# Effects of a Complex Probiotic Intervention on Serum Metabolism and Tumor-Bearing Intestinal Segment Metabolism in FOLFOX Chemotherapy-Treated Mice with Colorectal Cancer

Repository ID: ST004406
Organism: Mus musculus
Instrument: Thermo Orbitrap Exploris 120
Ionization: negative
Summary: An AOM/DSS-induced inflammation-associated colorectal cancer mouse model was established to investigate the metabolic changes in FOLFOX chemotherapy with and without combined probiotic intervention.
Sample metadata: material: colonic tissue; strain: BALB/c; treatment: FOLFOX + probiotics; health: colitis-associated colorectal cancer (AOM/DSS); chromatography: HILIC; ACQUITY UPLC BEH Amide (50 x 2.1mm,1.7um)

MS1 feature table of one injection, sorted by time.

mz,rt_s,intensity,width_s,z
606.968,199,1.2e6,10,-
545.970,199,1.2e6,11,-
647.970,199,1.1e6,5,-
498.053,199,1.0e6,3,-
252.045,199,1.0e6,3,-
778.990,199,8.6e5,6,1
553.985,199,7.8e5,7,-
533.988,199,7.8e5,6,-
884.953,199,6.5e5,7,1
733.937,199,6.3e5,8,-
700.952,199,6.2e5,3,-
868.922,199,6.2e5,3,-
635.989,199,6.1e5,3,-
688.972,199,6.1e5,5,2
175.072,199,5.9e5,5,-
692.935,199,5.7e5,11,-
856.941,199,5.5e5,3,-
774.938,199,5.3e5,5,-
580.056,199,5.3e5,3,-
802.951,199,5.0e5,11,-
791.979,199,4.8e5,4,-
659.949,199,4.3e5,11,-
320.996,199,4.1e5,6,-
648.471,199,3.8e5,4,-
722.457,199,3.7e5,5,-
662.059,199,3.7e5,3,-
116.972,199,3.7e5,5,-
897.942,199,3.6e5,3,-
822.976,199,3.6e5,5,-
763.459,199,3.6e5,3,-
827.920,199,3.5e5,6,-
640.455,199,3.5e5,11,-
753.935,199,3.4e5,5,-
546.472,199,3.3e5,12,-
681.457,199,3.2e5,11,2
950.925,199,3.2e5,7,-
904.982,199,3.0e5,5,-
909.923,199,2.7e5,4,1
782.954,199,2.6e5,5,-
722.950,199,2.6e5,7,-
816.932,199,2.5e5,4,-
740.973,199,2.5e5,7,-
816.442,199,1.8e5,7,-
669.970,199,1.5e5,6,-
668.975,200,1.5e6,4,-
709.976,200,1.3e6,4,1
903.002,200,1.3e6,3,1
844.960,200,1.3e6,5,1
721.956,200,1.2e6,5,-
926.963,200,1.2e6,3,-
594.987,200,1.0e6,4,-
373.009,200,9.3e5,3,-
750.978,200,9.2e5,3,-
291.006,200,7.5e5,3,-
803.959,200,6.7e5,4,2
628.474,200,6.2e5,5,2
1008.966,200,6.0e5,3,-
839.483,200,5.7e5,3,-
402.998,200,5.7e5,6,-
171.027,200,5.7e5,5,-
587.473,200,5.7e5,7,2
455.012,200,5.2e5,3,-
815.941,200,5.2e5,5,-
985.005,200,5.1e5,3,-
389.999,200,4.8e5,3,-
710.477,200,4.8e5,5,2
860.992,200,4.6e5,5,-
616.494,200,4.5e5,3,2
485.001,200,4.3e5,5,-
553.009,200,4.3e5,5,-
769.461,200,4.1e5,3,-
512.984,200,3.7e5,8,-
575.492,200,3.6e5,5,-
657.495,200,3.5e5,4,-
70.337,200,3.4e5,3,-
209.003,200,3.3e5,4,-
979.945,200,3.2e5,4,-
729.974,200,3.0e5,4,-
966.955,200,3.0e5,4,1
73.000,200,3.0e5,5,-
799.475,200,2.8e5,3,-
751.478,200,2.8e5,5,-
938.943,200,2.7e5,3,-
673.025,200,2.7e5,4,-
567.004,200,2.4e5,5,-
1032.929,200,2.3e5,5,-
595.489,200,2.2e5,6,-
758.969,200,2.1e5,6,-
363.250,200,2.1e5,5,-
534.491,200,2.1e5,5,-
225.993,200,2.0e5,4,-
472.001,200,2.0e5,3,-
159.029,200,1.9e5,5,-
337.235,200,1.7e5,7,-
635.011,200,1.5e5,5,-
764.936,200,1.3e5,12,-
562.057,200,1.4e6,3,-
564.036,200,1.3e6,3,1
810.045,200,1.3e6,3,1
234.046,200,1.2e6,3,-
364.058,200,1.1e6,3,-
704.498,200,9.2e5,3,-
119.016,200,9.0e5,3,-
179.037,200,9.0e5,3,-
446.061,200,8.6e5,3,-
663.497,200,8.3e5,3,2
622.495,200,8.3e5,3,-
745.500,200,8.1e5,3,-
892.048,200,8.0e5,3,-
282.056,200,7.9e5,3,-
716.479,200,7.2e5,3,-
152.044,200,6.8e5,3,-
187.108,200,6.5e5,3,-
482.034,200,5.8e5,4,-
592.485,200,5.7e5,3,-
633.487,200,5.6e5,3,2
798.482,200,5.5e5,3,-
757.480,200,5.5e5,3,-
752.005,200,5.5e5,3,-
213.016,200,5.4e5,3,-
580.504,200,5.3e5,3,-
786.501,200,5.2e5,3,-
674.489,200,5.1e5,3,-
750.024,200,5.1e5,3,-
668.021,200,5.0e5,3,-
621.507,200,4.7e5,3,2
675.477,200,4.6e5,3,2
233.085,200,4.3e5,3,-
528.064,200,4.2e5,2,-
916.008,200,3.9e5,2,-
581.493,200,3.9e5,3,-
634.475,200,3.8e5,4,-
586.018,200,3.6e5,3,-
727.471,200,3.4e5,3,-
166.983,200,3.4e5,5,-
566.468,200,3.3e5,9,-
698.497,200,3.2e5,3,-
851.464,200,3.0e5,3,-
255.109,200,3.0e5,3,-
662.508,200,2.8e5,3,-
610.067,200,2.8e5,3,-
810.463,200,2.8e5,3,-
622.997,200,2.8e5,3,-
733.520,200,2.7e5,3,-
82.004,200,2.7e5,7,-
155.032,200,2.2e5,7,-
138.987,200,2.1e5,6,-
730.020,200,2.0e5,3,-
636.491,200,1.9e5,4,-
249.025,200,1.9e5,3,-
792.479,200,1.9e5,3,-
775.931,200,1.5e5,10,-
155.001,201,9.8e5,5,-
87.008,201,8.4e5,5,-
122.022,201,5.4e5,10,-
669.476,201,4.6e5,5,-
190.035,201,4.4e5,4,-
232.093,201,3.2e5,4,-
551.484,201,2.9e5,4,-
593.475,201,2.7e5,4,-
400.031,201,2.6e5,4,-
539.503,201,2.5e5,4,-
554.488,201,2.4e5,5,-
734.438,201,1.9e5,9,-
177.040,201,1.9e5,4,-
687.460,201,1.9e5,5,-
869.918,201,1.8e5,7,-
102.019,201,1.6e5,5,-
604.466,201,1.4e5,5,-
154.947,202,1.3e6,3,-
191.019,202,1.2e6,3,-
155.020,202,7.7e5,3,-
75.008,202,7.3e5,3,-
165.040,202,7.3e5,2,-
173.008,202,6.8e5,3,-
182.031,202,6.5e5,5,-
281.107,202,6.0e5,4,-
196.993,202,5.7e5,3,-
99.008,202,5.0e5,4,-
112.988,202,3.3e5,2,-
94.980,202,3.2e5,4,-
140.971,202,3.1e5,7,-
607.469,202,2.7e5,11,-
645.467,202,2.5e5,3,-
233.029,202,2.1e5,7,-
158.043,202,1.6e5,3,-
137.024,202,1.6e5,3,-
304.038,202,1.6e5,4,-
163.024,202,1.5e5,3,-
100.009,202,1.5e5,8,-
141.025,202,1.5e6,6,-
565.966,202,9.0e5,11,-
504.969,202,6.8e5,13,-
786.919,202,5.7e5,10,1
116.928,202,3.1e5,11,-
745.917,202,3.0e5,11,-
671.931,202,2.7e5,8,-
112.985,202,2.0e5,13,-
558.453,202,2.0e5,9,-
525.467,202,1.9e5,9,-
505.470,202,1.9e5,8,-
619.450,202,1.9e5,11,-
724.914,202,1.8e5,8,-
734.928,202,1.6e5,7,-
851.882,202,1.6e5,7,-
131.034,203,6.9e5,3,-
577.946,203,5.6e5,9,-
658.972,203,3.4e5,14,-
630.929,203,3.3e5,9,-
810.881,203,2.2e5,8,-
712.931,203,2.0e5,11,-
611.434,203,1.8e5,8,-
100.985,203,1.7e5,11,-
757.899,203,1.7e5,7,-
798.900,203,1.6e5,8,-
828.913,203,1.4e5,6,-
220.118,204,1.0e6,3,-
131.046,204,7.9e5,3,-
663.915,204,3.7e5,8,-
142.995,204,3.7e5,13,-
146.082,204,2.9e5,3,-
716.897,204,2.2e5,7,-
578.449,204,1.5e5,9,-
746.419,204,1.3e5,7,-
368.975,204,1.2e6,11,1
610.933,204,6.0e5,9,-
618.949,204,5.6e5,9,-
651.934,204,5.1e5,9,2
569.931,204,4.9e5,8,2
528.930,204,3.7e5,9,-
599.454,204,2.7e5,12,2
634.894,204,2.3e5,7,-
646.874,204,2.2e5,8,-
495.944,204,2.1e5,8,-
908.913,204,1.6e5,9,-
517.451,204,1.5e5,8,2
560.907,204,1.5e5,6,-
640.951,204,1.3e5,11,-
693.927,204,1.3e5,7,-
598.952,205,1.5e6,11,1
557.951,205,6.9e5,10,-
622.913,205,6.3e5,9,-
704.916,205,6.1e5,13,-
536.946,205,4.3e5,9,-
589.928,205,3.5e5,9,-
548.926,205,2.8e5,8,-
728.877,205,2.2e5,9,-
475.948,205,2.2e5,8,-
826.912,205,2.2e5,9,-
675.896,205,1.8e5,7,-
642.909,205,1.7e5,8,-
683.910,205,1.5e5,7,-
537.447,205,1.3e5,7,-
516.950,206,1.1e6,10,1
121.029,206,7.7e5,3,-
290.019,206,6.3e5,3,-
524.965,206,5.0e5,11,-
483.964,206,3.4e5,9,-
540.911,206,3.0e5,8,-
581.912,206,2.9e5,9,-
463.968,206,1.6e5,9,-
593.892,206,1.5e5,8,-
144.975,206,1.4e5,8,-
565.938,206,1.3e5,7,-
590.430,206,1.2e5,7,-
227.066,206,5.6e5,3,-
249.996,206,2.7e5,3,-
241.093,206,1.7e5,6,-
626.936,206,1.5e5,9,-
202.082,206,1.4e5,3,-
546.975,206,1.4e5,9,-
101.980,207,5.0e5,11,-
320.033,207,2.0e5,2,-
788.899,207,1.4e5,7,-
232.093,207,1.3e5,3,-
647.940,207,1.3e5,8,-
156.027,208,1.0e6,3,-
204.970,208,4.1e5,10,-
720.948,208,4.0e5,13,-
744.909,208,2.1e5,9,-
238.030,208,2.0e5,3,-
524.937,208,1.3e5,7,-
286.973,208,7.0e5,9,-
638.945,208,5.6e5,13,-
434.947,208,5.5e5,9,-
161.056,208,5.3e5,3,-
352.944,208,2.8e5,9,-
548.955,208,2.3e5,7,-
329.987,208,2.1e5,15,-
662.907,208,1.8e5,9,-
145.970,208,1.6e5,8,-
606.939,208,1.5e5,9,-
270.941,208,1.4e5,9,-
594.959,208,1.3e5,10,-
556.942,209,2.9e5,9,-
466.952,209,2.1e5,8,-
614.927,209,1.5e5,9,-
384.949,209,1.4e5,7,-
696.929,209,1.3e5,7,-
248.998,210,3.1e5,3,-
331.001,210,2.0e5,3,-
166.996,210,1.9e5,3,-
413.005,210,1.6e5,3,-
164.038,210,1.4e5,4,-
600.972,210,1.3e5,3,-
573.954,210,1.3e5,9,-
105.037,210,7.2e5,3,-
204.033,210,3.7e5,3,-
426.960,210,2.9e5,10,-
194.905,210,2.4e5,7,-
218.077,210,2.0e5,3,-
630.958,210,1.8e5,10,-
429.992,210,1.8e5,7,-
472.002,210,1.8e5,7,-
413.960,210,1.4e5,8,-
442.155,210,1.4e5,3,-
495.964,211,1.6e5,7,-
347.989,211,1.4e5,9,-
308.098,212,1.1e6,3,1
301.043,212,2.5e5,3,-
390.100,212,2.4e5,3,-
228.098,212,1.8e5,3,-
473.073,212,1.4e6,5,1
413.052,212,1.2e6,5,1
495.054,212,8.4e5,5,1
555.075,212,6.7e5,5,-
579.037,212,5.2e5,3,-
661.039,212,4.4e5,3,-
497.034,212,4.3e5,3,-
577.057,212,4.1e5,4,1
371.041,212,4.1e5,4,-
202.083,212,3.9e5,3,-
641.123,212,3.6e5,3,-
637.078,212,3.2e5,3,-
743.042,212,3.0e5,3,-
747.087,212,2.8e5,3,-
683.022,212,2.3e5,3,-
723.126,212,2.0e5,3,-
286.101,212,1.9e5,3,-
519.015,212,1.9e5,3,-
829.089,212,1.8e5,3,-
663.105,212,1.7e5,3,-
511.028,212,1.6e5,10,-
453.044,212,1.4e5,3,-
437.012,212,1.3e5,5,-
257.077,212,1.3e5,3,-
309.067,213,1.3e6,5,1
331.049,213,1.2e6,4,1
127.051,213,8.4e5,3,-
477.117,213,8.3e5,3,-
395.114,213,8.1e5,3,-
559.120,213,7.5e5,3,1
499.099,213,5.0e5,3,-
417.096,213,4.0e5,3,-
581.102,213,3.8e5,3,-
289.038,213,3.8e5,3,-
528.203,213,3.6e5,3,-
335.093,213,3.4e5,3,-
123.902,213,3.3e5,129,-
173.008,213,3.2e5,13,-
481.162,213,2.4e5,2,-
319.077,213,2.2e5,3,-
665.084,213,2.0e5,3,-
429.025,213,1.8e5,9,-
229.043,213,1.7e5,3,-
583.082,213,1.6e5,3,-
146.059,213,1.5e5,3,-
476.047,213,1.5e5,6,-
265.020,213,1.4e5,8,-
439.079,213,1.4e5,3,-
357.075,213,1.3e5,3,-
337.088,213,1.3e5,3,-
102.056,214,1.0e6,3,-
116.007,214,1.0e6,3,-
142.998,214,2.6e5,4,-
518.094,214,2.2e5,3,-
436.091,214,1.5e5,4,-
156.004,214,1.5e5,37,-
231.059,214,9.3e5,3,-
186.038,214,9.2e5,7,-
299.096,214,8.6e5,4,-
258.070,214,6.7e5,4,-
377.054,214,3.4e5,8,-
432.046,214,2.9e5,8,-
144.027,214,2.4e5,5,-
463.102,214,2.2e5,4,-
350.043,214,2.1e5,8,-
514.049,214,1.8e5,5,-
372.025,214,1.8e5,8,-
487.176,214,1.6e5,5,-
381.099,214,1.6e5,4,-
108.093,214,1.6e5,3,-
285.081,214,1.6e5,4,-
545.105,214,1.6e5,5,-
278.051,214,1.4e5,5,-
296.061,214,1.4e5,5,-
567.087,214,1.3e5,4,-
458.073,214,1.3e5,3,-
268.040,214,1.2e5,9,-
213.048,215,6.7e5,8,-
